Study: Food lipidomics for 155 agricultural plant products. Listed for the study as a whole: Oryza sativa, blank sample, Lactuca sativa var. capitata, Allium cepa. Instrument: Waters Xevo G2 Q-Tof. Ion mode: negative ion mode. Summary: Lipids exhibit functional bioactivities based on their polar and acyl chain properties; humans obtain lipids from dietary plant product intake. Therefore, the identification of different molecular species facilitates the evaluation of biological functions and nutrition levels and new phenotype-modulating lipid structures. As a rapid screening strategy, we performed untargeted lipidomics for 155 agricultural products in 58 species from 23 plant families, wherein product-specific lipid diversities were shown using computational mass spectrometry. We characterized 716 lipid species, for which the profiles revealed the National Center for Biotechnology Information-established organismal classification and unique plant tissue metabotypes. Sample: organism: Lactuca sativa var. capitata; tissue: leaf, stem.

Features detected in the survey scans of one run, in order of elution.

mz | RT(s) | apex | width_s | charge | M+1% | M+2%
861.639 | 306 | 2.0e2 | 1 | - | - | -
162.838 | 306 | 1.7e2 | 2 | - | - | -
1049.677 | 306 | 1.5e2 | 1 | - | - | -
971.526 | 306 | 1.5e2 | 3 | - | - | -
672.480 | 306 | 1.4e2 | 2 | - | - | -
752.357 | 306 | 1.4e2 | 2 | - | - | -
1057.691 | 306 | 4.6e2 | 2 | 1 | 49 | -
951.522 | 306 | 2.0e2 | 4 | - | - | -
870.669 | 306 | 3.7e2 | 4 | - | - | -
910.605 | 306 | 3.3e2 | 2 | - | - | -
865.627 | 306 | 2.6e2 | 2 | - | - | -
896.651 | 307 | 5.3e2 | 2 | - | - | -
627.480 | 307 | 3.0e2 | 2 | - | - | -
697.474 | 307 | 1.8e2 | 2 | - | - | -
199.806 | 307 | 3.8e2 | 4 | - | - | -
696.484 | 307 | 2.0e2 | 4 | - | - | -
970.527 | 307 | 1.8e2 | 2 | - | - | -
824.666 | 307 | 1.6e2 | 2 | - | - | -
1043.702 | 307 | 1.3e2 | 3 | - | - | -
671.471 | 307 | 4.5e2 | 2 | - | - | -
874.685 | 307 | 4.2e2 | 3 | - | - | -
815.583 | 307 | 2.2e2 | 3 | - | - | -
134.033 | 307 | 2.1e2 | 2 | - | - | -
123.060 | 307 | 2.0e2 | 2 | - | - | -
174.957 | 307 | 1.4e2 | 2 | - | - | -
808.595 | 307 | 4.2e2 | 2 | - | - | -
802.558 | 307 | 3.7e2 | 12 | - | - | -
824.540 | 307 | 3.6e2 | 3 | - | - | -
782.574 | 307 | 3.4e2 | 3 | - | - | -
812.557 | 307 | 2.7e2 | 2 | - | - | -
137.010 | 307 | 2.0e2 | 2 | - | - | -
848.608 | 307 | 2.0e2 | 1 | - | - | -
1057.730 | 307 | 1.8e2 | 1 | - | - | -
148.051 | 307 | 1.6e2 | 3 | - | - | -
672.469 | 308 | 3.5e2 | 3 | - | - | -
869.620 | 308 | 3.3e2 | 2 | - | - | -
922.605 | 308 | 3.2e2 | 2 | - | - | -
828.568 | 308 | 3.1e2 | 2 | - | - | -
627.548 | 308 | 2.8e2 | 3 | - | - | -
322.720 | 308 | 2.4e2 | 1 | - | - | -
160.841 | 308 | 3.1e2 | 2 | - | - | -
814.555 | 308 | 2.5e2 | 2 | - | - | -
882.595 | 308 | 1.6e2 | 3 | - | - | -
875.620 | 308 | 3.2e2 | 2 | - | - | -
694.450 | 308 | 1.3e2 | 3 | - | - | -
599.532 | 308 | 5.4e2 | 4 | - | - | -
866.587 | 309 | 3.0e2 | 3 | - | - | -
854.587 | 309 | 5.6e2 | 3 | - | - | -
860.623 | 309 | 3.2e2 | 3 | - | - | -
855.610 | 309 | 2.7e2 | 3 | - | - | -
814.574 | 309 | 3.4e2 | 2 | - | - | -
767.582 | 309 | 2.6e2 | 3 | - | - | -
199.805 | 309 | 3.2e2 | 5 | - | - | -
827.561 | 309 | 2.3e2 | 1 | - | - | -
693.448 | 310 | 3.8e2 | 3 | - | - | -
740.625 | 310 | 2.0e2 | 3 | - | - | -
167.876 | 310 | 1.6e2 | 6 | - | - | -
737.618 | 310 | 5.6e2 | 4 | - | - | -
751.558 | 310 | 5.6e2 | 2 | - | - | -
485.283 | 310 | 4.2e2 | 3 | - | - | -
109.042 | 310 | 4.5e2 | 7 | - | - | -
854.595 | 310 | 2.9e2 | 2 | - | - | -
793.608 | 310 | 2.5e2 | 2 | - | - | -
972.713 | 310 | 2.2e2 | 2 | - | - | -
860.610 | 310 | 2.0e2 | 4 | - | - | -
714.501 | 310 | 1.7e2 | 4 | - | - | -
885.657 | 310 | 1.6e2 | 7 | - | - | -
826.572 | 310 | 1.5e2 | 5 | - | - | -
397.405 | 310 | 1.3e2 | 6 | - | - | -
967.557 | 311 | 3.3e2 | 4 | - | - | -
762.638 | 311 | 3.0e2 | 5 | - | - | -
221.841 | 311 | 2.3e2 | 4 | - | - | -
961.544 | 312 | 4.5e2 | 7 | - | - | -
1424.974 | 312 | 2.2e2 | 6 | - | - | -
1029.570 | 313 | 3.1e2 | 5 | - | - | -
996.551 | 313 | 3.0e2 | 8 | - | - | -
545.464 | 314 | 4.5e2 | 8 | - | - | -
981.548 | 314 | 4.1e2 | 5 | - | - | -
1019.567 | 314 | 2.7e2 | 5 | - | - | -
1018.563 | 314 | 2.4e2 | 9 | - | - | -
966.545 | 314 | 1.6e2 | 10 | - | - | -
1069.375 | 314 | 1.5e2 | 4 | - | - | -
998.722 | 315 | 5.5e2 | 6 | 1 | 64 | 28
868.689 | 315 | 3.6e2 | 5 | - | - | -
985.564 | 315 | 3.1e2 | 7 | - | - | -
999.571 | 315 | 4.0e2 | 8 | - | - | -
1025.544 | 315 | 3.0e2 | 5 | - | - | -
1008.551 | 315 | 3.0e2 | 5 | - | - | -
1023.526 | 315 | 2.3e2 | 7 | - | - | -
1015.555 | 316 | 2.2e2 | 4 | - | - | -
1030.582 | 316 | 1.5e2 | 7 | - | - | -
1047.588 | 316 | 1.2e2 | 6 | - | - | -
945.655 | 317 | 3.3e2 | 8 | 1 | 34 | -
980.556 | 317 | 3.1e2 | 6 | - | - | -
926.700 | 317 | 2.1e2 | 5 | - | - | -
771.579 | 317 | 2.0e2 | 2 | - | - | -
986.541 | 317 | 1.6e2 | 4 | - | - | -
994.551 | 317 | 1.4e2 | 7 | - | - | -
322.715 | 318 | 3.2e2 | 7 | - | - | -
123.057 | 318 | 2.3e2 | 2 | - | - | -
956.672 | 318 | 2.1e2 | 5 | - | - | -
841.589 | 318 | 1.9e2 | 4 | - | - | -
784.585 | 319 | 5.5e2 | 4 | 1 | 63 | -
106.043 | 319 | 2.1e2 | 8 | - | - | -
956.652 | 319 | 1.4e2 | 4 | - | - | -
724.605 | 319 | 2.6e2 | 3 | - | - | -
182.834 | 319 | 2.3e2 | 3 | - | - | -
931.693 | 319 | 2.2e2 | 4 | - | - | -
798.586 | 319 | 2.1e2 | 4 | - | - | -
1036.691 | 319 | 1.6e2 | 3 | - | - | -
130.043 | 320 | 2.7e2 | 3 | - | - | -
855.591 | 320 | 4.9e2 | 3 | - | - | -
1047.725 | 320 | 2.7e2 | 3 | - | - | -
840.569 | 320 | 2.6e2 | 3 | - | - | -
1123.677 | 320 | 2.6e2 | 3 | - | - | -
1061.706 | 320 | 2.5e2 | 4 | - | - | -
896.633 | 320 | 2.1e2 | 2 | - | - | -
672.464 | 320 | 1.9e2 | 4 | - | - | -
528.483 | 320 | 1.7e2 | 4 | - | - | -
485.287 | 320 | 1.4e2 | 2 | - | - | -
1035.664 | 320 | 2.5e2 | 1 | - | - | -
142.880 | 320 | 2.2e2 | 2 | - | - | -
803.599 | 320 | 1.4e2 | 3 | - | - | -
199.808 | 321 | 3.3e2 | 4 | - | - | -
700.616 | 321 | 2.4e2 | 3 | - | - | -
654.597 | 321 | 1.9e2 | 2 | - | - | -
912.657 | 321 | 2.9e2 | 3 | - | - | -
697.481 | 321 | 2.2e2 | 2 | - | - | -
814.567 | 321 | 2.1e2 | 2 | - | - | -
889.691 | 321 | 1.8e2 | 3 | - | - | -
871.631 | 322 | 4.4e2 | 1 | - | - | -
142.885 | 322 | 2.2e2 | 2 | - | - | -
962.636 | 322 | 1.3e2 | 3 | - | - | -
869.611 | 322 | 5.5e2 | 4 | - | - | -
856.611 | 322 | 5.3e2 | 3 | 1 | 57 | -
693.453 | 322 | 4.3e2 | 3 | - | - | -
691.443 | 322 | 1.4e2 | 3 | - | - | -
854.600 | 322 | 3.2e2 | 3 | - | - | -
221.844 | 322 | 3.2e2 | 6 | - | - | -
873.670 | 322 | 2.8e2 | 3 | - | - | -
890.664 | 322 | 1.3e2 | 2 | - | - | -
997.548 | 323 | 3.5e2 | 2 | - | - | -
898.648 | 323 | 2.8e2 | 3 | - | - | -
901.622 | 323 | 1.9e2 | 4 | - | - | -
716.596 | 323 | 4.8e2 | 3 | - | - | -
840.582 | 323 | 4.0e2 | 9 | 1 | 63 | -
907.658 | 323 | 2.5e2 | 2 | - | - | -
162.833 | 323 | 2.1e2 | 3 | - | - | -
669.454 | 323 | 2.0e2 | 6 | - | - | -
496.481 | 323 | 1.3e2 | 3 | - | - | -
812.613 | 323 | 3.9e2 | 3 | 1 | 39 | -
162.839 | 323 | 3.4e2 | 3 | - | - | -
770.582 | 323 | 2.7e2 | 3 | - | - | -
859.627 | 323 | 2.0e2 | 5 | - | - | -
814.533 | 323 | 1.4e2 | 2 | - | - | -
900.635 | 323 | 3.5e2 | 3 | - | - | -
940.556 | 323 | 3.1e2 | 3 | - | - | -
768.630 | 323 | 2.8e2 | 2 | - | - | -
999.561 | 323 | 2.8e2 | 2 | - | - | -
199.804 | 323 | 2.4e2 | 5 | - | - | -
719.617 | 323 | 1.9e2 | 2 | - | - | -
137.010 | 323 | 1.5e2 | 2 | - | - | -
836.617 | 324 | 2.0e2 | 2 | - | - | -
929.504 | 324 | 1.8e2 | 2 | - | - | -
741.610 | 324 | 1.8e2 | 3 | - | - | -
844.603 | 324 | 3.3e2 | 3 | - | - | -
710.616 | 324 | 2.1e2 | 2 | - | - | -
955.531 | 324 | 1.8e2 | 2 | - | - | -
927.519 | 324 | 1.8e2 | 3 | - | - | -
897.638 | 324 | 1.4e2 | 2 | - | - | -
495.483 | 324 | 5.2e2 | 3 | - | - | -
671.456 | 324 | 4.6e2 | 2 | - | - | -
714.614 | 324 | 2.8e2 | 4 | - | - | -
187.861 | 324 | 1.5e2 | 1 | - | - | -
636.593 | 324 | 4.0e2 | 1 | - | - | -
900.619 | 324 | 3.3e2 | 2 | - | - | -
124.049 | 324 | 1.7e2 | 2 | - | - | -
734.556 | 325 | 4.0e2 | 1 | - | - | -
754.621 | 325 | 4.0e2 | 2 | - | - | -
675.568 | 325 | 2.8e2 | 2 | - | - | -
732.605 | 325 | 2.6e2 | 2 | - | - | -
123.058 | 325 | 1.9e2 | 2 | - | - | -
765.572 | 325 | 4.7e2 | 2 | - | - | -
911.652 | 325 | 5.4e2 | 3 | - | - | -
765.629 | 325 | 2.7e2 | 2 | - | - | -
320.720 | 325 | 2.0e2 | 8 | - | - | -
735.580 | 325 | 2.0e2 | 2 | - | - | -
748.631 | 325 | 2.0e2 | 1 | - | - | -
862.662 | 325 | 1.7e2 | 2 | - | - | -
899.663 | 325 | 3.9e2 | 4 | - | - | -
780.622 | 325 | 3.6e2 | 2 | - | - | -
718.591 | 325 | 1.8e2 | 2 | - | - | -
697.479 | 325 | 1.4e2 | 1 | - | - | -
695.467 | 326 | 3.9e2 | 6 | - | - | -
182.838 | 326 | 2.7e2 | 1 | - | - | -
791.579 | 326 | 2.5e2 | 2 | - | - | -
767.619 | 326 | 2.5e2 | 2 | - | - | -
751.622 | 326 | 3.2e2 | 3 | - | - | -
806.613 | 326 | 2.5e2 | 3 | - | - | -
814.560 | 326 | 2.3e2 | 2 | - | - | -
731.601 | 326 | 5.0e2 | 1 | - | - | -
671.482 | 326 | 4.5e2 | 2 | - | - | -
858.633 | 326 | 4.4e2 | 2 | - | - | -
160.843 | 326 | 3.9e2 | 1 | - | - | -
750.620 | 326 | 3.0e2 | 4 | - | - | -
747.636 | 326 | 3.0e2 | 3 | - | - | -
142.883 | 326 | 2.9e2 | 3 | - | - | -
836.633 | 326 | 2.7e2 | 2 | - | - | -
693.624 | 326 | 5.2e2 | 4 | - | - | -
840.578 | 326 | 4.7e2 | 3 | - | - | -
801.589 | 327 | 3.9e2 | 2 | - | - | -
746.637 | 327 | 2.8e2 | 3 | - | - | -
761.579 | 327 | 2.2e2 | 3 | - | - | -
784.598 | 327 | 4.8e2 | 5 | - | - | -
144.882 | 327 | 3.9e2 | 15 | - | - | -
757.630 | 327 | 1.5e2 | 2 | - | - | -
760.587 | 327 | 3.8e2 | 3 | - | - | -
766.629 | 327 | 2.6e2 | 3 | - | - | -
662.603 | 327 | 2.1e2 | 5 | - | - | -
976.737 | 327 | 1.9e2 | 3 | - | - | -
884.636 | 328 | 3.3e2 | 3 | - | - | -
160.846 | 328 | 2.7e2 | 4 | - | - | -
841.577 | 328 | 2.6e2 | 3 | - | - | -
807.634 | 328 | 2.1e2 | 3 | - | - | -
878.621 | 328 | 1.5e2 | 3 | - | - | -
783.580 | 329 | 5.4e2 | 3 | - | - | -
857.601 | 329 | 4.2e2 | 4 | - | - | -
997.566 | 329 | 2.9e2 | 4 | - | - | -
134.037 | 329 | 2.5e2 | 3 | - | - | -
123.059 | 329 | 2.0e2 | 3 | - | - | -
898.656 | 329 | 5.0e2 | 8 | - | - | -
813.630 | 329 | 1.7e2 | 3 | - | - | -
892.671 | 330 | 5.4e2 | 6 | 1 | 64 | -
995.572 | 330 | 3.0e2 | 5 | - | - | -
882.564 | 330 | 2.5e2 | 6 | - | - | -
722.316 | 330 | 1.3e2 | 6 | - | - | -
809.612 | 331 | 4.0e2 | 7 | - | - | -
896.577 | 331 | 4.3e2 | 6 | - | - | -
1059.706 | 332 | 3.1e2 | 5 | - | - | -
945.555 | 332 | 1.4e2 | 6 | - | - | -
951.528 | 333 | 3.2e2 | 6 | - | - | -
966.549 | 333 | 1.8e2 | 5 | - | - | -
107.029 | 333 | 1.8e2 | 6 | - | - | -
922.574 | 334 | 4.6e2 | 3 | - | - | -
953.556 | 334 | 1.6e2 | 5 | - | - | -
865.648 | 334 | 1.3e2 | 3 | - | - | -
856.559 | 334 | 2.0e2 | 5 | - | - | -
944.595 | 334 | 1.8e2 | 5 | - | - | -
873.684 | 334 | 1.4e2 | 2 | - | - | -
866.601 | 335 | 2.6e2 | 4 | - | - | -
1011.544 | 335 | 2.1e2 | 3 | - | - | -
318.724 | 335 | 1.6e2 | 2 | - | - | -
840.576 | 335 | 2.7e2 | 5 | - | - | -
197.811 | 336 | 3.4e2 | 3 | - | - | -
862.647 | 336 | 2.8e2 | 3 | - | - | -
996.577 | 336 | 2.3e2 | 3 | - | - | -
106.042 | 336 | 1.4e2 | 5 | - | - | -
910.645 | 336 | 5.3e2 | 2 | - | - | -
1005.702 | 336 | 2.9e2 | 3 | - | - | -
889.676 | 336 | 1.8e2 | 3 | - | - | -
883.563 | 336 | 1.6e2 | 3 | - | - | -
701.601 | 336 | 1.4e2 | 2 | - | - | -
893.644 | 336 | 4.0e2 | 2 | - | - | -
638.583 | 336 | 2.7e2 | 2 | - | - | -
795.583 | 336 | 2.5e2 | 2 | - | - | -
731.616 | 336 | 2.1e2 | 2 | - | - | -
704.598 | 337 | 3.3e2 | 1 | - | - | -
320.720 | 337 | 2.7e2 | 3 | - | - | -
684.612 | 337 | 1.6e2 | 2 | - | - | -
531.450 | 337 | 4.4e2 | 2 | - | - | -
940.560 | 337 | 2.6e2 | 2 | - | - | -
162.841 | 337 | 2.2e2 | 1 | - | - | -
857.614 | 337 | 1.8e2 | 4 | - | - | -
700.595 | 337 | 5.1e2 | 3 | - | - | -
899.642 | 337 | 5.0e2 | 4 | - | - | -
896.555 | 337 | 3.4e2 | 2 | - | - | -
714.625 | 337 | 2.6e2 | 2 | - | - | -
182.840 | 337 | 2.5e2 | 9 | - | - | -
485.294 | 337 | 3.0e2 | 6 | - | - | -
697.477 | 337 | 1.9e2 | 2 | - | - | -
964.643 | 337 | 1.7e2 | 3 | - | - | -
144.884 | 338 | 5.0e2 | 8 | - | - | -
197.805 | 338 | 3.6e2 | 5 | - | - | -
219.845 | 338 | 2.9e2 | 9 | - | - | -
841.579 | 338 | 1.9e2 | 8 | - | - | -
710.637 | 338 | 1.6e2 | 4 | - | - | -
868.596 | 338 | 4.2e2 | 8 | - | - | -
895.665 | 338 | 3.2e2 | 6 | - | - | -
1026.720 | 338 | 2.0e2 | 6 | - | - | -
786.580 | 338 | 1.6e2 | 3 | - | - | -
136.053 | 338 | 1.4e2 | 3 | - | - | -
911.647 | 339 | 3.1e2 | 7 | - | - | -
1025.731 | 339 | 2.9e2 | 7 | - | - | -
683.631 | 339 | 2.2e2 | 7 | - | - | -
783.588 | 339 | 2.2e2 | 6 | - | - | -
133.042 | 339 | 1.7e2 | 7 | - | - | -
836.615 | 339 | 1.6e2 | 6 | - | - | -
740.638 | 340 | 4.0e2 | 7 | - | - | -
134.036 | 340 | 3.5e2 | 6 | - | - | -
757.632 | 340 | 3.2e2 | 7 | - | - | -
925.649 | 340 | 3.0e2 | 6 | - | - | -
859.468 | 340 | 2.3e2 | 7 | - | - | -
137.009 | 340 | 1.7e2 | 7 | - | - | -
820.617 | 342 | 4.6e2 | 6 | - | - | -
896.666 | 342 | 2.8e2 | 7 | - | - | -
713.608 | 342 | 2.5e2 | 7 | - | - | -
756.627 | 342 | 2.1e2 | 7 | - | - | -
320.714 | 342 | 1.8e2 | 5 | - | - | -
976.729 | 344 | 3.6e2 | 9 | - | - | -
109.038 | 344 | 3.5e2 | 7 | - | - | -
856.579 | 344 | 3.8e2 | 3 | - | - | -
485.282 | 344 | 3.3e2 | 7 | - | - | -
887.652 | 344 | 3.0e2 | 9 | - | - | -
895.579 | 344 | 2.0e2 | 4 | - | - | -
1051.736 | 344 | 5.2e2 | 2 | - | - | -
843.626 | 344 | 4.6e2 | 6 | 1 | 53 | -
923.592 | 344 | 3.4e2 | 5 | - | - | -
981.727 | 345 | 2.0e2 | 3 | - | - | -
1125.691 | 345 | 4.4e2 | 1 | - | - | -
148.050 | 345 | 2.7e2 | 1 | - | - | -
322.714 | 345 | 2.6e2 | 1 | - | - | -
968.673 | 345 | 5.2e2 | 2 | 1 | 71 | -
892.595 | 345 | 2.8e2 | 2 | - | - | -
800.605 | 345 | 2.0e2 | 7 | - | - | -
1076.746 | 345 | 1.9e2 | 2 | - | - | -
827.634 | 345 | 1.8e2 | 2 | - | - | -
195.807 | 345 | 1.4e2 | 2 | - | - | -
814.618 | 346 | 4.8e2 | 2 | - | - | -
778.582 | 346 | 3.8e2 | 1 | - | - | -
669.450 | 346 | 2.1e2 | 2 | - | - | -
843.609 | 346 | 3.9e2 | 3 | - | - | -
752.651 | 346 | 3.8e2 | 1 | - | - | -
909.679 | 346 | 3.0e2 | 4 | 1 | 50 | -
893.612 | 346 | 3.0e2 | 3 | - | - | -
142.884 | 346 | 2.8e2 | 1 | - | - | -
827.580 | 346 | 2.2e2 | 2 | - | - | -
425.425 | 346 | 2.1e2 | 4 | - | - | -
1027.733 | 346 | 2.1e2 | 1 | - | - | -
636.478 | 346 | 2.0e2 | 2 | - | - | -
903.662 | 346 | 2.6e2 | 2 | - | - | -
123.056 | 347 | 2.6e2 | 3 | - | - | -
1142.723 | 347 | 2.5e2 | 4 | - | - | -
938.598 | 347 | 1.7e2 | 2 | - | - | -
923.601 | 347 | 2.5e2 | 3 | - | - | -
1112.737 | 347 | 1.4e2 | 3 | - | - | -
934.698 | 347 | 4.8e2 | 3 | - | - | -
1126.690 | 347 | 4.3e2 | 4 | - | - | -
910.589 | 347 | 3.1e2 | 1 | - | - | -
195.815 | 347 | 2.1e2 | 2 | - | - | -
872.622 | 347 | 4.2e2 | 2 | - | - | -
672.457 | 347 | 2.0e2 | 4 | - | - | -
874.642 | 347 | 1.7e2 | 3 | - | - | -
134.036 | 347 | 1.7e2 | 1 | - | - | -
844.625 | 347 | 1.2e2 | 4 | - | - | -
934.721 | 348 | 4.3e2 | 2 | - | - | -
146.879 | 348 | 3.5e2 | 2 | - | - | -
574.497 | 348 | 3.3e2 | 2 | - | - | -
187.942 | 348 | 1.3e2 | 2 | - | - | -
913.666 | 348 | 5.4e2 | 5 | - | - | -
951.505 | 348 | 3.1e2 | 2 | - | - | -
810.615 | 348 | 2.4e2 | 3 | - | - | -
139.009 | 348 | 1.6e2 | 2 | - | - | -
160.847 | 348 | 1.5e2 | 1 | - | - | -
892.592 | 348 | 3.6e2 | 2 | - | - | -
861.599 | 348 | 3.3e2 | 3 | - | - | -
144.882 | 348 | 2.2e2 | 4 | - | - | -
601.488 | 348 | 1.8e2 | 4 | - | - | -
876.619 | 348 | 1.4e2 | 1 | - | - | -
902.638 | 348 | 2.3e2 | 3 | - | - | -
124.054 | 348 | 1.7e2 | 2 | - | - | -
884.661 | 349 | 4.7e2 | 4 | - | - | -
798.600 | 349 | 4.2e2 | 2 | - | - | -
718.604 | 349 | 4.0e2 | 1 | - | - | -
745.629 | 349 | 2.5e2 | 2 | - | - | -
669.452 | 349 | 2.1e2 | 1 | - | - | -
934.616 | 349 | 1.6e2 | 3 | - | - | -
197.811 | 349 | 1.6e2 | 2 | - | - | -
899.627 | 349 | 3.2e2 | 2 | - | - | -
1069.724 | 349 | 2.8e2 | 3 | - | - | -
142.888 | 349 | 2.3e2 | 2 | - | - | -
896.679 | 349 | 1.6e2 | 3 | - | - | -
895.658 | 349 | 3.9e2 | 3 | - | - | -
840.646 | 349 | 2.9e2 | 3 | - | - | -
936.609 | 350 | 2.7e2 | 2 | - | - | -
1091.751 | 350 | 3.3e2 | 2 | - | - | -
1070.701 | 350 | 2.9e2 | 3 | - | - | -
840.566 | 350 | 2.8e2 | 2 | - | - | -
939.531 | 350 | 2.8e2 | 3 | - | - | -
814.556 | 350 | 2.1e2 | 2 | - | - | -
1127.682 | 350 | 2.0e2 | 3 | - | - | -
199.805 | 350 | 2.0e2 | 2 | - | - | -
874.628 | 350 | 4.7e2 | 3 | - | - | -
900.666 | 350 | 3.3e2 | 2 | - | - | -
142.883 | 350 | 2.6e2 | 5 | - | - | -
925.667 | 350 | 2.9e2 | 2 | - | - | -
322.717 | 350 | 1.6e2 | 5 | - | - | -
195.814 | 351 | 4.6e2 | 2 | - | - | -
841.570 | 351 | 1.8e2 | 2 | - | - | -
799.607 | 351 | 1.5e2 | 1 | - | - | -
906.640 | 351 | 2.4e2 | 1 | - | - | -
